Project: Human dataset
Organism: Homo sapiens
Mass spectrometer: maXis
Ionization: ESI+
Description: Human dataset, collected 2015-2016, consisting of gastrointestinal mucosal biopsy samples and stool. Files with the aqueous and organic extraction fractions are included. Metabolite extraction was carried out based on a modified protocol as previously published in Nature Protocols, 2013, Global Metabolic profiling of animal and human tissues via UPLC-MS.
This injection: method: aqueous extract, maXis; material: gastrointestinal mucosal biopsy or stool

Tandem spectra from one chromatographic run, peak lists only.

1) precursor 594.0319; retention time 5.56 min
m/z (Th)	221.1406	177.1135	159.1015	155.0999	146.0949	144.0768	134.0900	133.0872	131.0703	124.0816	102.0687
Int.	5	36	4	10	15	7	7	100	6	33	44

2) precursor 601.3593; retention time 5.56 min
m/z (Th)	569.3209	525.2896	481.2611	437.2380	393.2125	391.1940	375.2040	349.1867	331.1737	305.1586	265.1657	221.1400	210.1182	199.1289	190.1228	188.1050	177.1133	175.0968	168.1069	166.0907	155.1004	146.0945	144.0778	134.0894	133.0868	131.0708	124.0820	102.0683
Int.	5	5	7	8	9	4	5	7	4	5	4	16	5	6	5	8	59	7	11	19	14	29	19	7	100	6	32	39

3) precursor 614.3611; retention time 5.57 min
m/z (Th)	525.2910	437.2365	393.2138	331.1732	265.1654	232.1316	221.1391	210.1183	190.1207	188.1041	178.1169	177.1134	175.0970	166.0913	155.0987	147.0396	146.0951	144.0778	138.0332	134.0900	133.0870	131.0710	124.0820	102.0687
Int.	9	8	8	9	7	7	23	14	8	27	8	100	8	50	10	7	17	63	7	7	100	7	11	32

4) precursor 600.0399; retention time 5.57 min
m/z (Th)	569.3193	525.2900	481.2681	437.2362	393.2132	349.1845	283.1783	221.1393	210.1123	199.0955	190.1209	188.1024	178.1186	177.1131	175.0989	168.1076	166.0912	155.0997	146.0944	144.0782	134.0899	133.0866	131.0707	124.0817	117.0925	115.0789	111.0730	102.0687
Int.	6	6	7	7	9	4	4	20	5	5	4	8	8	65	5	10	27	15	21	37	9	100	7	35	5	5	4	35

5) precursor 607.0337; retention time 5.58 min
m/z (Th)	221.1396	199.1256	178.1162	177.1134	175.0969	168.1067	166.0906	155.0994	146.0946	144.0787	134.0905	133.0872	131.0711	124.0815	111.0742	102.0685
Int.	6	7	4	53	5	6	10	20	19	15	4	100	5	28	5	29

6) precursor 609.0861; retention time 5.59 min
m/z (Th)	221.1553	199.1413	177.1263	175.1107	168.1211	166.1021	155.1112	146.1049	144.0882	134.0997	133.0971	131.0810	124.0906	117.0999	111.0822	102.0758
Int.	12	4	55	5	4	5	19	18	11	8	100	5	42	6	6	59

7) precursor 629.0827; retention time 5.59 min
m/z (Th)	613.3887	551.3510	375.2274	331.1982	265.1857	232.1480	221.1560	210.1329	199.1095	191.7836	188.1187	178.1285	177.1264	166.1030	160.0584	155.1112	146.1064	144.0885	133.0968	124.0909
Int.	11	8	10	10	14	15	33	28	8	10	35	15	92	70	11	13	9	77	100	14

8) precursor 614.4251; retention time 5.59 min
m/z (Th)	611.3741	569.3603	525.3323	481.3007	437.2716	393.2397	349.2119	287.1692	243.1707	221.1569	210.1323	199.1411	190.1366	188.1186	178.1285	177.1266	175.1101	168.1206	166.1026	159.1133	155.1114	146.1052	144.0878	134.1014	133.0968	131.0807	124.0906	122.0721	117.1010	102.0751
Int.	6	6	6	6	5	6	6	5	4	17	7	4	6	10	7	61	9	6	25	6	18	28	33	4	100	5	32	5	5	39

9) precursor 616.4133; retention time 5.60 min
m/z (Th)	613.3880	569.3589	482.3016	463.2890	437.2717	393.2420	349.2132	331.1977	305.1791	221.1578	199.1431	199.1141	190.1346	188.1187	178.1301	177.1261	175.1107	168.1203	166.1041	155.1111	146.1046	144.0887	134.1001	133.0968	131.0810	124.0908	113.0691	102.0759
Int.	4	7	5	5	6	6	5	5	4	12	5	4	6	13	11	70	9	9	19	17	27	28	8	100	6	38	4	40

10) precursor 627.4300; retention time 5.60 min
m/z (Th)	624.0865	551.3475	481.2996	463.2902	437.2717	393.2393	349.2121	309.2158	254.1611	232.1491	221.1564	210.1336	188.1171	178.1300	177.1261	175.1077	168.1199	166.1030	160.0584	155.1108	146.1054	144.0883	137.0765	136.0872	134.0991	133.0966	131.0798	124.0905	120.0897	111.0821	102.0769
Int.	12	5	8	4	6	5	4	5	6	7	22	5	22	7	67	6	10	31	6	18	19	41	5	5	11	100	5	18	5	8	19

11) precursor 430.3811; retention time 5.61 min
m/z (Th)	430.3802	412.3652	277.1172	273.2524	255.2372	253.2274	232.0918	213.1919	195.1100	189.7905	185.1499	180.1156	178.1495	173.1519	165.1275	162.1447	161.1501	159.1370	158.1405	156.1178	150.1612	150.0323	147.1332	146.1159	146.0030	140.1185	137.0740	135.1326	129.1079	129.0887	128.0852	116.0811	111.0535	110.0712	100.0867	60.9251
Int.	100	3	1	5	2	1	1	1	1	1	2	1	2	2	2	1	10	1	1	3	2	1	3	1	1	2	2	1	1	4	30	2	1	2	5	2

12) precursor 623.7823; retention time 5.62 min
m/z (Th)	622.1016	558.0802	540.0679	478.0437	177.1319	133.1009	124.0942
Int.	100	4	11	5	4	9	4

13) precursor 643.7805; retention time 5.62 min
m/z (Th)	613.4102	569.3793	525.3511	481.3141	437.2837	265.1933	254.1693	243.1477	232.1557	221.1630	210.1397	199.1474	188.1252	182.0788	178.1374	177.1322	166.1085	160.0624	146.1104	144.0926	138.0471	133.1009	124.0945	102.0789
Int.	10	9	8	10	9	15	10	8	12	34	20	9	37	10	9	97	53	11	12	72	13	100	17	17

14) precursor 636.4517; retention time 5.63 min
m/z (Th)	437.2862	393.2556	254.1694	222.1673	221.1640	210.1393	199.1471	188.1236	178.1357	177.1319	175.1168	168.1253	166.1085	155.1160	146.1104	144.0932	137.0779	134.1035	133.1012	131.0815	124.0944	102.0792	89.0684
Int.	5	4	6	4	19	11	4	16	8	67	9	6	34	19	17	25	5	8	100	9	32	34	7

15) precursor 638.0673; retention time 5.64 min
m/z (Th)	221.1446	199.1280	188.1059	178.1183	177.1164	175.0997	168.1116	166.0936	159.1060	155.1026	146.0974	144.0796	134.0915	133.0890	124.0835	117.0937	115.0784	111.0744	102.0700
Int.	12	6	6	7	51	8	5	11	5	24	23	12	7	100	35	8	4	5	41

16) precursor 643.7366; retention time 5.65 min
m/z (Th)	602.0334	569.3315	481.2730	437.2457	393.2199	221.1427	212.1390	210.1222	199.1301	190.1237	188.1070	178.1190	177.1161	175.1009	168.1101	166.0938	155.1016	146.0971	144.0798	134.0922	133.0891	131.0728	124.0831	113.0603	102.0699
Int.	5	5	6	5	4	17	4	4	7	5	8	8	54	7	7	19	13	17	28	5	100	4	25	4	24

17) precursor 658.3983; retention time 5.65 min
m/z (Th)	613.3508	525.2981	523.2841	481.2722	393.2151	331.1800	254.1527	232.1326	221.1434	210.1213	199.0992	188.1067	178.1196	177.1156	175.0998	166.0931	155.1024	146.0968	144.0797	134.0922	133.0893	131.0721	124.0833	117.0928	102.0686
Int.	8	10	8	8	7	8	7	15	29	16	12	32	7	90	7	52	11	16	88	10	100	12	20	9	16

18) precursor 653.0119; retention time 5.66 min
m/z (Th)	221.1204	188.0887	178.1008	177.0987	175.0823	168.0936	166.0776	155.0869	146.0824	144.0664	134.0796	133.0759	131.0606	124.0709	102.0600
Int.	12	7	4	52	8	7	12	21	18	16	5	100	5	33	38

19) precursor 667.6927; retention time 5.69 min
m/z (Th)	621.9885	265.1463	221.1247	199.1127	188.0917	178.1030	177.1002	175.0845	168.0941	166.0797	155.0891	146.0843	144.0666	134.0808	133.0772	131.0606	124.0729	111.0662	102.0608
Int.	7	5	13	8	8	5	48	5	7	10	18	25	18	7	100	7	28	5	32

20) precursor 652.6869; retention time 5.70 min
m/z (Th)	601.2874	492.2805	419.2047	280.1207	265.1429	244.1176	240.1186	221.1216	219.1051	209.0927	199.1119	178.1041	177.1004	175.0832	168.0969	166.0810	161.1066	159.0900	155.0897	146.0847	144.0679	136.0684	134.0782	133.0767	131.0632	129.0945	124.0726	120.0719	113.0512	111.0637	110.0638	102.0617	93.0351	89.0530
Int.	5	4	4	5	5	5	6	11	7	5	7	8	48	9	10	5	4	7	12	30	5	7	5	100	12	8	53	5	4	5	6	58	5	5

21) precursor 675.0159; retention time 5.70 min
m/z (Th)	673.3290	672.9969	672.6630	657.3217	525.2539	437.2072	393.1837	265.1495	221.1234	210.1019	199.1111	190.1055	188.0906	178.1043	177.1011	175.0857	168.0949	166.0798	155.0896	146.0846	145.0707	144.0676	142.0840	133.0775	131.0626	129.0975	124.0733	113.0522	102.0610
Int.	5	6	6	6	7	6	4	7	15	6	7	7	14	9	65	6	7	26	15	17	4	39	4	100	8	5	25	5	42

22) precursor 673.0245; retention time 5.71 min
m/z (Th)	639.3120	569.2734	525.2565	481.2278	437.2091	393.1834	375.1770	327.1814	309.1707	265.1470	232.1154	229.1071	221.1241	210.1027	199.1104	193.0947	190.1076	188.0931	178.1032	177.1007	175.0853	168.0935	166.0795	159.0920	155.0880	146.0849	144.0674	134.0819	133.0779	131.0634	129.0937	124.0720	120.0736	111.0644	110.0626	102.0615
Int.	5	5	6	10	6	6	7	5	5	5	9	5	16	5	10	6	5	12	10	80	13	7	23	5	26	29	38	7	100	10	6	44	7	5	5	23

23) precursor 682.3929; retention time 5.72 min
m/z (Th)	287.1388	221.1316	210.1105	199.1197	188.0984	178.1103	177.1072	175.0901	168.1006	166.0852	157.0812	155.0953	146.0899	144.0733	134.0854	133.0828	131.0658	124.0771	117.0895	111.0713	102.0657
Int.	4	12	5	6	6	9	46	7	4	11	4	22	22	21	8	100	6	34	4	5	37

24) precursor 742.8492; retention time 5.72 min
m/z (Th)	568.7718	568.2733	465.2224	439.7239	386.1705	372.1927	329.1506	319.1603	318.1575	300.1477	282.1371	266.1159	258.1071	231.0898	221.1069	209.0977	203.0959	199.1027	187.0797	186.1190	185.0882	181.0937	171.1077	170.0565	160.0905	159.0872	143.0780	136.0730	132.0778	130.0631	129.0983	121.0796	120.0779	115.0839	110.0686	103.0519
Int.	9	9	7	9	11	8	8	14	82	19	20	11	10	7	20	10	13	44	9	12	11	7	36	7	14	100	12	14	7	8	18	7	81	11	26	8

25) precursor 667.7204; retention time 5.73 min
m/z (Th)	623.0110	622.0138	419.2122	284.1324	254.1467	244.1554	227.1470	221.1278	219.1132	217.1223	209.0959	178.1128	177.1076	175.0904	168.1029	166.0862	159.0993	157.1288	157.0897	155.0951	152.0461	146.0900	144.0728	141.0589	139.0283	136.0706	134.0865	133.0826	131.0665	129.0973	124.0774	117.0865	113.0576	111.0708	110.0686	102.0639
Int.	8	32	6	6	6	10	7	11	7	8	7	7	54	11	9	18	7	9	7	40	6	32	15	7	9	11	14	100	12	11	40	8	7	13	7	36

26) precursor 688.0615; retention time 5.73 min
m/z (Th)	481.2459	437.2231	393.2002	391.1951	331.1617	309.1823	287.1400	265.1564	254.1372	244.1193	243.1428	232.1233	221.1326	210.1126	199.1202	190.1171	188.0983	178.1111	177.1076	175.0935	168.1022	166.0856	155.0944	146.0886	144.0731	134.0855	133.0822	124.0771	117.0874	115.0738	110.0704	102.0649
Int.	4	4	5	5	4	4	4	6	5	4	4	5	19	8	9	6	11	6	69	7	8	23	13	17	38	10	100	20	7	5	5	31

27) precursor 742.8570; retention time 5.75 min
m/z (Th)	568.2726	439.7276	425.7307	372.1949	365.1854	355.1718	354.6956	319.1638	318.1600	300.1509	282.1391	267.1740	266.1200	231.0938	221.1091	209.0991	203.0999	199.1043	187.0813	186.1202	185.0887	181.0982	172.1124	171.1100	160.0917	159.0894	143.0785	136.0741	133.0838	132.0788	130.0628	129.1001	121.0817	120.0786	115.0841	110.0693
Int.	11	13	7	9	8	12	7	15	81	24	26	7	7	8	22	14	14	50	9	15	9	8	9	32	17	100	15	10	8	7	8	12	9	92	11	20

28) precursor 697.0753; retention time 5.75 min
m/z (Th)	265.1598	221.1334	210.1122	199.1206	188.1003	178.1125	177.1091	175.0937	168.1051	166.0869	159.0992	155.0963	146.0916	144.0756	134.0858	133.0836	131.0668	124.0782	120.0784	117.0892	111.0717	102.0660
Int.	6	13	6	8	5	4	50	8	11	12	5	23	28	11	7	100	8	37	4	6	9	40

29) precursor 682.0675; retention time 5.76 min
m/z (Th)	622.0204	558.3007	527.2057	288.1013	283.1701	277.1147	265.1656	238.1235	226.1515	221.1360	217.1507	217.0735	201.1218	188.1062	188.0665	178.1115	177.1082	175.0920	171.0733	168.1029	160.0398	159.0918	155.0961	147.1037	146.0916	146.0618	134.0860	133.0841	131.0695	129.1008	124.0784	120.0796	117.0881	113.0541	111.0733	102.0656
Int.	12	10	10	15	10	11	13	14	11	13	10	15	13	11	11	14	80	18	11	12	15	21	27	11	15	11	11	100	13	16	56	20	18	13	10	63

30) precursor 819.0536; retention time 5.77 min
m/z (Th)	622.2825	466.2281	465.2267	436.2219	408.2271	366.1877	365.1863	337.1927	337.1556	319.1633	318.1605	300.1502	282.1401	266.1197	231.0932	221.1094	209.0995	203.0986	200.1070	199.1043	185.0884	181.1023	171.1097	120.0787	110.0695
Int.	9	5	10	19	9	5	21	22	5	19	100	16	14	6	5	17	9	8	4	38	8	7	24	29	19

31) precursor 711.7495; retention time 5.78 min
m/z (Th)	221.1335	210.1114	201.1150	199.1190	188.0987	178.1133	177.1089	175.0932	168.1044	166.0878	161.1142	159.0958	157.0816	155.0957	146.0903	144.0751	136.0730	134.0861	133.0839	131.0684	129.0986	124.0782	120.0791	117.0876	111.0705	110.0682	102.0659
Int.	15	9	6	5	5	5	71	5	6	12	4	6	6	24	32	15	5	8	100	9	5	39	5	8	6	5	41

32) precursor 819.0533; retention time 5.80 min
m/z (Th)	785.3447	622.2844	493.2433	465.2262	437.2245	436.2231	408.2289	366.1877	365.1859	338.1938	337.1921	337.1556	320.1648	319.1636	318.1602	300.1499	282.1402	266.1196	231.0941	221.1093	209.0992	203.0984	200.1062	199.1040	185.0879	181.1029	171.1096	121.0809	120.0788	110.0697
Int.	4	10	4	11	5	20	10	5	24	5	25	5	5	18	100	15	14	8	5	20	12	11	6	44	7	10	31	4	34	28

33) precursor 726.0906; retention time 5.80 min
m/z (Th)	239.1426	221.1339	219.1187	210.1148	199.1234	190.1143	188.0999	178.1122	177.1081	175.0927	168.1030	166.0868	155.0962	146.0912	144.0729	142.0882	134.0871	133.0830	131.0683	129.1000	124.0783	120.0789	117.0892	113.0573	110.0662	102.0659	89.0572
Int.	4	14	4	5	6	5	10	8	72	9	5	12	15	28	11	6	6	100	7	8	31	4	6	4	5	39	4

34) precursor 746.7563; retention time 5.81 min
m/z (Th)	613.3284	481.2495	375.1908	309.1832	287.1384	276.1711	276.1493	268.1341	265.1612	254.1375	243.1414	240.1296	232.1262	221.1337	210.1120	199.1235	199.0895	190.1154	188.0990	178.1139	177.1089	168.1042	166.0862	159.0901	155.0974	146.0904	144.0737	136.0740	134.0855	133.0832	131.0668	129.1005	124.0789	120.0780	111.0696	102.0665
Int.	7	6	7	7	6	7	7	6	9	7	10	7	13	19	16	6	7	9	38	7	57	10	39	9	7	15	53	10	11	100	9	6	20	19	6	14

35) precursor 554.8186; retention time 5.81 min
m/z (Th)	221.1344	190.1159	188.0975	178.1134	177.1089	175.0938	168.1035	166.0865	159.0988	155.0967	152.0558	146.0907	144.0743	134.0871	133.0834	131.0670	124.0781	115.0729	111.0707	102.0663
Int.	13	4	6	6	55	5	8	8	4	14	5	24	16	7	100	5	37	4	4	39

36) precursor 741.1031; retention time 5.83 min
m/z (Th)	386.1659	318.1607	282.1403	265.1645	232.1252	226.1497	221.1359	221.1076	219.1163	215.1306	209.0969	203.1033	188.1005	186.1218	177.1094	175.0927	171.1121	168.1056	166.0878	159.0894	155.0959	146.0916	144.0760	137.0600	136.0742	134.0866	133.0842	131.0675	130.0632	129.1001	124.0788	120.0782	117.0906	115.0767	110.0682	102.0660
Int.	4	9	5	4	4	4	6	7	5	5	4	5	10	8	66	6	5	14	6	15	33	33	6	5	10	6	100	6	6	6	36	12	8	6	7	39

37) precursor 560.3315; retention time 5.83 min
m/z (Th)	525.2771	482.2537	481.2505	437.2308	393.2012	349.1752	221.1344	190.1161	178.1127	177.1095	175.0935	168.1065	166.0877	159.1002	155.0966	152.0577	147.0389	146.0903	144.0740	138.0292	134.0871	133.0843	131.0677	124.0786	115.0739	111.0707	102.0662
Int.	6	4	8	8	10	7	15	8	5	52	10	8	15	5	11	8	4	22	22	5	7	100	8	36	4	7	39

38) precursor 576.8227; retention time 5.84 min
m/z (Th)	569.3047	525.2797	481.2534	437.2276	393.2036	349.1764	265.1601	254.1399	233.0655	232.1247	221.1347	210.1116	204.0689	196.0825	190.1152	188.0999	178.1132	177.1087	175.0895	174.0696	168.1039	166.0872	160.0437	155.0959	152.0563	151.0577	146.0913	144.0746	138.0299	137.0603	133.0838	124.0786	117.0902	102.0659
Int.	12	7	9	13	8	9	8	6	6	8	23	10	6	8	13	26	9	84	7	9	15	35	10	10	8	6	25	50	9	8	100	35	6	36

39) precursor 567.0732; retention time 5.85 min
m/z (Th)	437.2190	221.1302	178.1058	177.1052	175.0896	168.1003	166.0825	159.0977	155.0935	146.0877	144.0721	134.0827	133.0808	131.0638	124.0758	117.0867	111.0696	102.0635
Int.	5	8	8	52	4	9	8	5	26	32	11	11	100	9	44	6	5	66

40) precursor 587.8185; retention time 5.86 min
m/z (Th)	569.2962	525.2664	481.2448	479.2275	437.2192	393.1939	375.1843	349.1703	331.1605	232.1191	221.1296	210.1093	196.0781	188.0960	178.1093	177.1053	174.0652	168.1015	166.0832	160.0397	155.0933	152.0529	147.0313	146.0873	144.0715	138.0271	137.0570	134.0840	133.0808	124.0756	102.0643
Int.	8	9	8	5	7	10	9	6	7	9	21	19	7	16	7	73	8	19	32	6	13	6	9	27	52	5	5	9	100	24	31
